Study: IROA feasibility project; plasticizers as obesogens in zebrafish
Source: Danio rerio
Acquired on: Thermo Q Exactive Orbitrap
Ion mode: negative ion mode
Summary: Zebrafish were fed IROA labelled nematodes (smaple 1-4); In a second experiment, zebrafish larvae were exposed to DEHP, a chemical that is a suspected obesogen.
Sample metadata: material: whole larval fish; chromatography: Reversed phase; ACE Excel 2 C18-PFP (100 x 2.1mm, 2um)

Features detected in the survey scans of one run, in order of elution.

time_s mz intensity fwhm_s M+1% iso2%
781 327.253 2.2e4 3 - -
782 612.330 3.5e4 3 43 -
782 93.008 3.3e4 5 - -
783 92.007 7.7e4 17 - -
784 91.030 2.6e4 10 - -
784 269.131 8.6e4 47 - -
784 112.998 6.2e4 6 - -
784 397.225 4.1e4 3 22 -
784 93.008 3.3e4 3 - -
786 269.213 4.1e4 3 18 -
786 233.155 3.3e4 3 19 -
786 92.025 5.4e4 7 - -
786 313.239 3.2e4 3 27 -
786 421.227 4.0e4 3 23 -
788 83.036 2.0e4 139 - -
788 263.129 2.0e4 2 - -
788 271.228 3.9e4 7 - -
788 361.163 8.0e4 3 21 -
791 112.998 6.2e4 2 - -
791 266.104 3.0e4 3 - -
792 223.134 3.0e4 2 16 -
792 371.245 2.4e4 2 - -
793 92.025 4.8e4 4 - -
793 311.170 8.9e4 6 24 -
794 345.169 1.1e5 2 23 2
794 413.155 4.1e4 2 22 -
794 367.151 2.6e4 3 - -
795 112.998 5.8e4 4 - -
795 91.030 3.0e4 33 - -
796 359.222 4.3e4 3 23 -
796 239.069 5.1e4 3 13 -
796 313.239 5.1e4 3 21 -
796 93.008 3.6e4 9 - -
797 96.960 2.9e4 80 - -
799 271.228 4.8e4 3 17 -
799 92.007 7.5e4 20 - -
801 92.025 5.6e4 7 - -
803 112.989 5.5e4 12 - -
803 271.228 3.5e4 3 18 -
805 359.222 3.0e4 2 25 -
806 325.238 3.4e4 3 20 -
806 325.185 1.1e5 14 20 -
806 299.223 2.1e4 3 24 -
807 94.980 1.9e4 45 - -
808 317.212 1.5e5 2 23 2
808 92.025 5.1e4 4 - -
809 90.998 2.2e4 5 - -
809 271.228 2.9e4 3 10 -
811 293.179 1.3e5 4 19 5
811 140.986 7.9e4 333 - -
812 112.989 4.9e4 5 - -
812 345.133 9.5e4 3 20 -
813 93.008 3.6e4 26 - -
813 221.154 2.4e4 3 20 -
813 224.141 1.9e4 3 - -
814 383.280 2.1e4 3 30 -
814 92.025 5.6e4 12 - -
815 426.876 2.1e4 2 - -
815 474.881 3.7e4 2 11 68
815 464.849 3.4e4 2 - -
815 428.873 3.2e4 2 8 74
815 466.847 2.9e4 3 - -
815 318.904 2.5e4 2 - -
815 316.907 1.9e4 2 - -
817 229.009 2.7e4 3 - -
817 269.212 4.2e4 3 15 -
817 271.229 2.8e4 3 17 -
818 317.212 2.5e4 2 - -
819 259.036 7.5e4 3 15 -
819 92.007 7.4e4 6 - -
820 390.239 5.7e4 3 25 -
820 208.098 2.0e4 3 - -
821 256.098 2.1e4 2 13 -
821 282.098 1.9e4 3 - -
822 313.239 2.5e4 3 17 -
823 92.007 7.3e4 2 - -
823 92.025 5.8e4 8 - -
824 419.303 1.9e4 3 - -
824 112.998 5.8e4 9 - -
825 325.185 1.0e5 6 20 5
825 92.007 7.4e4 40 - -
826 112.989 5.5e4 3 - -
826 271.228 3.8e4 2 18 -
826 222.077 2.5e4 3 - -
827 93.008 3.7e4 2 - -
827 90.999 2.3e4 19 - -
829 112.989 5.1e4 2 - -
829 337.205 4.5e4 3 20 -
830 92.025 4.9e4 1 - -
830 112.998 5.8e4 3 - -
830 269.212 2.7e4 3 17 -
832 92.025 5.5e4 4 - -
833 112.989 6.5e4 4 - -
833 90.999 2.3e4 21 - -
833 91.030 3.2e4 39 - -
834 167.037 5.8e4 3 - -
834 433.103 2.9e4 3 34 24
834 166.040 7.8e4 3 13 -
834 423.074 5.5e4 3 34 52
834 211.046 5.1e4 3 10 5
